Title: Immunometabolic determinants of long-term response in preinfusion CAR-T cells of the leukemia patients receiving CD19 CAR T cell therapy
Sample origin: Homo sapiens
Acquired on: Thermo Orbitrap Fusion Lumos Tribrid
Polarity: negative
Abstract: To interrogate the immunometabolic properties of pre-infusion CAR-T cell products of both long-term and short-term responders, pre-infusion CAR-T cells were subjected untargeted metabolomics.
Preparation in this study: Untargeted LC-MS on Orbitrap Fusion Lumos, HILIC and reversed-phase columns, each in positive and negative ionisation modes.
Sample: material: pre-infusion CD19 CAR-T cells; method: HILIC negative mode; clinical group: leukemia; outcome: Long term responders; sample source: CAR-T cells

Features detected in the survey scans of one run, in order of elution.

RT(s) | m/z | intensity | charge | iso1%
364 | 305.0367 | 7.4e4 | - | -
364 | 156.9445 | 3.0e4 | - | -
364 | 493.1012 | 2.9e4 | - | -
364 | 137.0275 | 2.8e4 | - | -
365 | 285.9997 | 1.6e5 | - | -
365 | 339.0397 | 1.3e5 | - | -
365 | 201.6835 | 7.3e4 | - | -
365 | 387.0399 | 5.8e4 | - | -
365 | 167.0819 | 5.5e4 | - | -
365 | 123.9021 | 5.1e4 | - | -
365 | 202.8098 | 4.6e4 | - | -
365 | 517.1455 | 4.3e4 | - | -
365 | 287.9756 | 3.1e4 | - | -
365 | 425.1236 | 2.8e4 | - | -
365 | 329.0812 | 1.8e5 | 1 | 13
365 | 202.0580 | 1.1e5 | - | -
365 | 122.0248 | 9.9e4 | - | -
365 | 165.0194 | 8.0e4 | - | -
365 | 323.0642 | 6.1e4 | - | -
365 | 114.9363 | 5.9e4 | - | -
365 | 341.9659 | 5.1e4 | - | -
365 | 115.0513 | 4.3e4 | - | -
365 | 133.0521 | 3.5e4 | - | -
365 | 89.8136 | 2.7e4 | - | -
365 | 112.9878 | 2.6e4 | - | -
366 | 250.0524 | 1.0e5 | - | -
366 | 113.9890 | 4.5e4 | - | -
366 | 411.0846 | 4.4e4 | - | -
366 | 178.2916 | 3.7e4 | - | -
366 | 232.9751 | 1.0e5 | - | -
367 | 96.9762 | 7.9e4 | - | -
367 | 236.9712 | 2.7e4 | - | -
367 | 217.0028 | 2.1e5 | - | -
367 | 165.0783 | 1.0e5 | - | -
367 | 173.9575 | 8.2e4 | - | -
367 | 364.8892 | 7.0e4 | - | -
367 | 156.9977 | 4.9e4 | - | -
368 | 268.9013 | 5.5e4 | - | -
368 | 130.0874 | 1.7e5 | - | -
368 | 202.0612 | 1.2e5 | - | -
368 | 282.0843 | 4.8e4 | - | -
369 | 87.0088 | 3.0e5 | - | -
369 | 116.0254 | 2.2e5 | - | -
369 | 313.9310 | 1.4e5 | - | -
369 | 91.0302 | 1.3e5 | - | -
369 | 234.9758 | 7.9e4 | - | -
369 | 115.0401 | 2.8e5 | - | -
369 | 235.9535 | 2.3e5 | - | -
369 | 165.0340 | 2.2e5 | - | -
369 | 292.9458 | 9.6e4 | - | -
369 | 230.9163 | 3.7e4 | - | -
370 | 129.0558 | 2.0e5 | - | -
370 | 116.0100 | 9.5e4 | - | -
370 | 234.9215 | 8.4e4 | - | -
370 | 346.8788 | 3.9e4 | - | -
370 | 270.8984 | 2.6e4 | - | -
371 | 103.0037 | 1.4e5 | - | -
371 | 247.1515 | 5.3e4 | - | -
371 | 178.9838 | 2.7e4 | - | -
371 | 165.1483 | 1.8e5 | - | -
371 | 174.9546 | 6.4e4 | - | -
371 | 290.8833 | 4.2e4 | - | -
371 | 175.0247 | 3.1e4 | - | -
371 | 312.9198 | 3.0e4 | - | -
371 | 286.9508 | 2.9e4 | - | -
372 | 104.0100 | 4.8e4 | - | -
372 | 201.0258 | 3.2e4 | - | -
373 | 278.0004 | 5.8e4 | - | -
373 | 315.9277 | 3.6e4 | - | -
374 | 118.9695 | 8.3e4 | - | -
374 | 328.9590 | 6.3e4 | - | -
374 | 362.9821 | 3.0e4 | - | -
374 | 215.0325 | 9.5e4 | - | -
374 | 280.9787 | 3.6e4 | - | -
374 | 257.9606 | 3.6e4 | - | -
374 | 414.8874 | 3.2e4 | - | -
374 | 434.8613 | 3.1e4 | - | -
374 | 316.9815 | 3.0e4 | - | -
374 | 197.9940 | 2.8e4 | - | -
374 | 330.9561 | 2.6e4 | - | -
375 | 196.9946 | 2.8e5 | - | -
375 | 116.9725 | 2.5e5 | - | -
375 | 154.9474 | 2.2e5 | - | -
375 | 256.9610 | 2.2e5 | - | -
375 | 254.9610 | 2.1e5 | - | -
375 | 223.0199 | 2.1e5 | - | -
375 | 292.8915 | 2.0e5 | - | -
375 | 314.9282 | 1.8e5 | - | -
375 | 305.0232 | 1.8e5 | 1 | 10
375 | 233.9242 | 1.1e5 | 1 | 12
375 | 276.9428 | 9.5e4 | - | -
375 | 143.9914 | 9.3e4 | - | -
375 | 156.9909 | 9.0e4 | - | -
375 | 358.9462 | 8.5e4 | - | -
375 | 236.9528 | 8.0e4 | - | -
375 | 334.9385 | 7.7e4 | - | -
375 | 370.8688 | 7.5e4 | 1 | 28
375 | 336.9099 | 7.3e4 | - | -
375 | 336.9643 | 6.7e4 | - | -
375 | 141.0234 | 6.0e4 | - | -
375 | 374.8946 | 5.4e4 | - | -
375 | 338.9641 | 4.8e4 | - | -
375 | 293.8910 | 4.8e4 | - | -
375 | 157.0118 | 4.7e4 | - | -
375 | 418.9131 | 4.7e4 | - | -
375 | 254.9066 | 4.5e4 | - | -
375 | 278.9975 | 4.0e4 | - | -
375 | 197.9635 | 3.7e4 | - | -
375 | 358.8919 | 3.6e4 | - | -
375 | 217.0295 | 3.4e4 | - | -
375 | 194.9399 | 3.1e4 | - | -
375 | 440.9494 | 3.0e4 | - | -
375 | 294.8883 | 2.9e4 | - | -
375 | 310.9021 | 1.2e5 | - | -
375 | 141.0220 | 1.0e5 | - | -
375 | 387.0263 | 8.9e4 | - | -
375 | 396.9309 | 6.3e4 | - | -
375 | 170.0070 | 4.5e4 | - | -
375 | 75.0106 | 3.8e4 | - | -
375 | 311.9017 | 3.4e4 | - | -
375 | 155.9470 | 3.0e4 | - | -
375 | 112.9894 | 2.9e4 | - | -
375 | 212.0901 | 2.7e4 | - | -
376 | 116.0354 | 2.2e5 | - | -
377 | 307.0327 | 1.9e5 | - | -
377 | 241.0033 | 5.8e4 | - | -
377 | 372.9872 | 3.2e4 | - | -
377 | 200.9854 | 2.1e5 | - | -
377 | 143.0264 | 1.6e5 | - | -
377 | 367.0008 | 1.6e5 | - | -
377 | 325.0161 | 1.2e5 | - | -
377 | 533.0166 | 7.4e4 | - | -
377 | 202.9820 | 6.9e4 | - | -
377 | 368.9980 | 6.2e4 | 1 | 27
377 | 258.9437 | 4.8e4 | - | -
377 | 295.0097 | 4.7e4 | - | -
377 | 285.9626 | 4.4e4 | - | -
377 | 424.9595 | 3.9e4 | - | -
378 | 179.0032 | 2.5e5 | - | -
378 | 475.0578 | 1.9e5 | - | -
378 | 394.0198 | 1.1e5 | - | -
378 | 323.0368 | 1.0e5 | - | -
378 | 220.9699 | 1.0e5 | - | -
378 | 511.0345 | 7.5e4 | - | -
378 | 308.0359 | 7.4e4 | - | -
378 | 202.0535 | 7.1e4 | - | -
378 | 619.0923 | 6.5e4 | - | -
378 | 431.0939 | 6.4e4 | - | -
378 | 228.0042 | 6.4e4 | - | -
378 | 597.1104 | 6.3e4 | - | -
378 | 372.0379 | 5.6e4 | - | -
378 | 350.0559 | 4.4e4 | - | -
378 | 325.0340 | 4.4e4 | - | -
378 | 409.1120 | 2.4e5 | 1 | 20
378 | 264.0718 | 1.6e5 | - | -
378 | 118.0257 | 9.9e4 | - | -
378 | 181.0003 | 8.9e4 | - | -
378 | 201.6859 | 8.7e4 | - | -
378 | 261.0529 | 8.4e4 | - | -
378 | 281.0521 | 7.1e4 | - | -
378 | 232.0380 | 3.3e4 | - | -
379 | 76.0484 | 1.7e5 | - | -
379 | 649.1194 | 5.2e4 | - | -
379 | 286.0540 | 4.8e4 | - | -
379 | 120.7075 | 3.3e4 | - | -
379 | 75.0421 | 3.2e4 | - | -
379 | 121.3827 | 3.1e4 | - | -
379 | 563.0435 | 3.0e4 | - | -
379 | 439.1386 | 2.8e4 | - | -
379 | 355.0424 | 4.8e4 | - | -
379 | 101.0214 | 4.8e4 | - | -
379 | 461.1207 | 4.3e4 | - | -
379 | 671.1010 | 3.8e4 | - | -
380 | 119.0322 | 3.1e5 | - | -
380 | 483.1023 | 2.8e5 | 1 | 8
380 | 202.0612 | 2.3e5 | - | -
380 | 505.0843 | 1.6e5 | - | -
380 | 202.0550 | 1.3e5 | - | -
380 | 118.0258 | 1.3e5 | - | -
380 | 105.0743 | 1.2e5 | - | -
380 | 202.4745 | 1.1e5 | - | -
380 | 397.0271 | 8.8e4 | - | -
380 | 229.0480 | 8.3e4 | - | -
380 | 316.0825 | 8.1e4 | - | -
380 | 338.0645 | 7.2e4 | - | -
380 | 151.3260 | 7.2e4 | - | -
380 | 679.1450 | 7.1e4 | - | -
380 | 424.0465 | 5.9e4 | - | -
380 | 250.9959 | 5.2e4 | - | -
380 | 178.2916 | 5.0e4 | - | -
380 | 199.0231 | 3.9e4 | - | -
380 | 399.0243 | 3.9e4 | - | -
380 | 657.1631 | 3.1e4 | - | -
380 | 263.0655 | 3.0e4 | - | -
380 | 157.1235 | 2.9e4 | - | -
381 | 111.0200 | 2.9e5 | - | -
381 | 202.0963 | 1.7e5 | - | -
381 | 161.0456 | 1.6e5 | - | -
381 | 330.1111 | 1.2e5 | - | -
381 | 294.1004 | 8.6e4 | - | -
381 | 201.6822 | 8.4e4 | - | -
381 | 202.1025 | 7.5e4 | - | -
381 | 201.0711 | 7.3e4 | - | -
381 | 87.0637 | 7.1e4 | - | -
381 | 142.0411 | 6.8e4 | - | -
381 | 149.0643 | 6.1e4 | - | -
381 | 593.0700 | 5.0e4 | - | -
381 | 150.8152 | 4.8e4 | - | -
381 | 541.0612 | 4.1e4 | - | -
381 | 333.0611 | 3.5e4 | - | -
381 | 243.0063 | 3.4e4 | - | -
381 | 513.1288 | 3.0e5 | - | -
381 | 202.0931 | 2.5e5 | - | -
381 | 535.1105 | 2.3e5 | - | -
381 | 202.0995 | 2.0e5 | - | -
381 | 172.0494 | 1.6e5 | - | -
381 | 209.0291 | 1.5e5 | - | -
381 | 121.0542 | 1.4e5 | - | -
381 | 233.0738 | 1.4e5 | - | -
381 | 346.1094 | 1.4e5 | - | -
381 | 202.1056 | 9.6e4 | - | -
381 | 258.0302 | 8.9e4 | - | -
381 | 133.0603 | 7.4e4 | - | -
381 | 324.1276 | 6.4e4 | - | -
381 | 257.0193 | 5.1e4 | - | -
381 | 89.8133 | 3.3e4 | - | -
381 | 181.0761 | 3.3e4 | - | -
381 | 512.1247 | 3.1e4 | - | -
381 | 159.9393 | 2.9e4 | - | -
381 | 440.0778 | 2.6e4 | - | -
381 | 534.1078 | 2.6e4 | - | -
382 | 543.1552 | 2.1e5 | - | -
382 | 368.0912 | 1.6e5 | - | -
382 | 360.1374 | 1.1e5 | - | -
382 | 236.0482 | 1.1e5 | - | -
382 | 320.0300 | 8.8e4 | - | -
382 | 201.3522 | 5.9e4 | - | -
382 | 202.8092 | 5.9e4 | - | -
382 | 709.1714 | 4.1e4 | - | -
382 | 352.0931 | 3.6e4 | - | -
382 | 271.0297 | 3.3e4 | - | -
382 | 189.0264 | 3.3e4 | - | -
382 | 548.1355 | 3.1e4 | - | -
382 | 289.9923 | 2.6e4 | - | -
382 | 565.1369 | 2.4e5 | - | -
382 | 333.1499 | 1.1e5 | - | -
382 | 355.1320 | 8.2e4 | - | -
382 | 427.0534 | 7.2e4 | - | -
382 | 233.0085 | 6.2e4 | - | -
382 | 211.0260 | 5.3e4 | - | -
382 | 385.0687 | 4.7e4 | - | -
382 | 739.1974 | 4.2e4 | - | -
382 | 284.0458 | 4.1e4 | - | -
382 | 578.1607 | 4.1e4 | - | -
382 | 731.1542 | 3.9e4 | - | -
382 | 429.0500 | 3.5e4 | - | -
382 | 260.9968 | 3.5e4 | - | -
382 | 254.0522 | 3.1e4 | - | -
382 | 217.0531 | 2.6e4 | - | -
383 | 231.0113 | 1.8e5 | - | -
383 | 382.1191 | 1.2e5 | - | -
383 | 451.0978 | 9.9e4 | - | -
383 | 421.0716 | 7.6e4 | - | -
384 | 503.0740 | 3.3e4 | - | -
384 | 337.0590 | 2.8e5 | - | -
384 | 116.9725 | 1.8e5 | - | -
384 | 368.1562 | 1.3e5 | - | -
384 | 91.0302 | 1.2e5 | - | -
384 | 307.0325 | 1.1e5 | - | -
384 | 419.0622 | 1.0e5 | - | -
384 | 295.0646 | 7.9e4 | - | -
384 | 194.9889 | 6.7e4 | - | -
384 | 501.0650 | 5.2e4 | - | -
384 | 389.0356 | 4.9e4 | - | -
384 | 313.0146 | 4.8e4 | - | -
384 | 533.1010 | 3.8e4 | - | -
384 | 371.8680 | 2.7e4 | - | -
385 | 305.0231 | 3.1e5 | 1 | 10
385 | 127.0013 | 1.3e5 | - | -
385 | 370.8688 | 6.2e4 | - | -
385 | 469.0292 | 4.3e4 | - | -
385 | 390.9820 | 3.2e4 | - | -
385 | 551.0326 | 2.6e4 | - | -
385 | 387.0262 | 1.5e5 | 1 | 13
385 | 202.1126 | 3.6e4 | - | -
385 | 112.9879 | 2.9e4 | - | -
386 | 141.0220 | 1.4e5 | - | -
386 | 440.9493 | 3.2e4 | - | -
386 | 75.0104 | 2.7e4 | - | -
386 | 208.0589 | 3.8e4 | - | -
386 | 159.1026 | 3.2e4 | - | -
387 | 116.9725 | 1.9e5 | - | -
387 | 250.9815 | 1.2e5 | - | -
387 | 350.0834 | 8.4e4 | - | -
387 | 276.9429 | 7.3e4 | - | -
387 | 288.9089 | 7.1e4 | - | -
387 | 358.9461 | 6.7e4 | - | -
387 | 118.9696 | 6.3e4 | - | -
387 | 336.9099 | 5.2e4 | - | -
387 | 336.9642 | 4.5e4 | - | -
387 | 168.0666 | 4.3e4 | - | -
387 | 418.9132 | 4.2e4 | - | -
387 | 432.0865 | 4.1e4 | - | -
387 | 396.9310 | 4.0e4 | - | -
387 | 293.8910 | 3.2e4 | - | -
387 | 268.9012 | 3.2e4 | - | -
387 | 358.8920 | 3.2e4 | - | -
387 | 362.9818 | 2.7e4 | - | -
387 | 254.9610 | 1.8e5 | - | -
387 | 122.0479 | 1.8e5 | - | -
387 | 99.0088 | 7.9e4 | - | -
387 | 119.9470 | 6.7e4 | - | -
387 | 234.9216 | 5.6e4 | - | -
387 | 173.0042 | 5.2e4 | - | -
387 | 209.9340 | 4.5e4 | - | -
387 | 338.9640 | 3.2e4 | - | -
387 | 254.9064 | 3.1e4 | - | -
388 | 256.9610 | 1.7e5 | - | -
388 | 210.9313 | 1.6e5 | - | -
388 | 286.9119 | 1.5e5 | - | -
388 | 292.8915 | 1.4e5 | - | -
388 | 244.0358 | 1.2e5 | - | -
388 | 314.9280 | 1.2e5 | 1 | 26
388 | 313.9309 | 7.6e4 | - | -
388 | 292.9459 | 6.4e4 | - | -
388 | 334.9384 | 4.7e4 | - | -
388 | 374.8946 | 4.3e4 | - | -
388 | 246.0328 | 4.2e4 | - | -
388 | 395.1438 | 3.9e4 | - | -
388 | 299.0064 | 3.0e4 | - | -
388 | 267.0654 | 2.8e4 | - | -
388 | 271.0547 | 1.6e5 | 1 | 12
388 | 235.9536 | 1.3e5 | - | -
388 | 173.9575 | 8.3e4 | - | -
388 | 233.9242 | 7.8e4 | - | -
388 | 310.9021 | 7.7e4 | - | -
388 | 142.0873 | 5.5e4 | - | -
388 | 278.0006 | 5.1e4 | - | -
388 | 236.9528 | 4.5e4 | - | -
388 | 252.9785 | 4.2e4 | - | -
388 | 360.0426 | 4.2e4 | - | -
388 | 278.9976 | 3.4e4 | - | -
388 | 328.9589 | 3.3e4 | - | -
388 | 215.0325 | 3.2e4 | - | -
388 | 194.9399 | 3.0e4 | - | -
388 | 221.0525 | 2.9e4 | - | -
388 | 86.0248 | 2.7e4 | - | -
388 | 146.0249 | 2.6e4 | - | -
389 | 196.9946 | 3.0e5 | - | -
389 | 154.9474 | 1.9e5 | - | -
389 | 271.0297 | 7.5e4 | - | -
389 | 174.9547 | 5.9e4 | - | -
389 | 241.0033 | 5.5e4 | - | -
389 | 197.9940 | 2.8e4 | - | -
389 | 165.0339 | 1.4e5 | - | -
389 | 143.9915 | 9.2e4 | - | -
389 | 99.0088 | 8.0e4 | - | -
389 | 320.9972 | 7.8e4 | - | -
389 | 123.9021 | 3.2e4 | - | -
390 | 87.0088 | 2.8e5 | - | -
390 | 98.0248 | 1.7e5 | - | -
390 | 189.0267 | 1.4e5 | - | -
390 | 87.0200 | 7.0e4 | - | -
390 | 287.0036 | 6.6e4 | - | -
390 | 287.0288 | 3.4e4 | - | -
390 | 163.0611 | 1.4e5 | - | -
390 | 241.0928 | 9.3e4 | - | -
390 | 270.9349 | 4.4e4 | - | -
390 | 406.8681 | 3.0e4 | - | -
390 | 384.9804 | 2.6e4 | - | -
391 | 284.0542 | 1.7e5 | 1 | 12
391 | 156.9817 | 1.6e5 | - | -
391 | 532.9251 | 1.1e5 | 1 | 21
391 | 268.1302 | 7.4e4 | - | -
391 | 256.9774 | 5.7e4 | - | -
391 | 524.8544 | 4.9e4 | - | -
391 | 323.0444 | 4.1e4 | - | -
391 | 222.0298 | 3.7e4 | - | -
391 | 223.0274 | 3.4e4 | - | -
391 | 108.9020 | 2.9e4 | - | -
392 | 336.9712 | 3.1e5 | 1 | 10
392 | 434.9482 | 2.2e5 | 1 | 12
392 | 238.9940 | 1.7e5 | - | -
392 | 210.9625 | 9.6e4 | - | -
392 | 630.9027 | 8.2e4 | - | -
392 | 252.9522 | 6.9e4 | - | -
392 | 428.8762 | 5.0e4 | - | -
392 | 632.9016 | 3.3e4 | - | -
392 | 202.0644 | 3.0e5 | - | -
392 | 202.0543 | 6.2e4 | - | -
392 | 172.9858 | 5.0e4 | - | -
393 | 91.0302 | 1.2e5 | - | -
393 | 178.2917 | 7.5e4 | - | -
393 | 202.0486 | 4.5e4 | - | -
393 | 436.9064 | 4.2e4 | - | -
393 | 156.7200 | 3.8e4 | - | -
393 | 744.8542 | 2.1e5 | 1 | 15
393 | 328.9006 | 1.1e5 | - | -
393 | 338.9292 | 8.3e4 | - | -
393 | 143.9705 | 7.6e4 | - | -
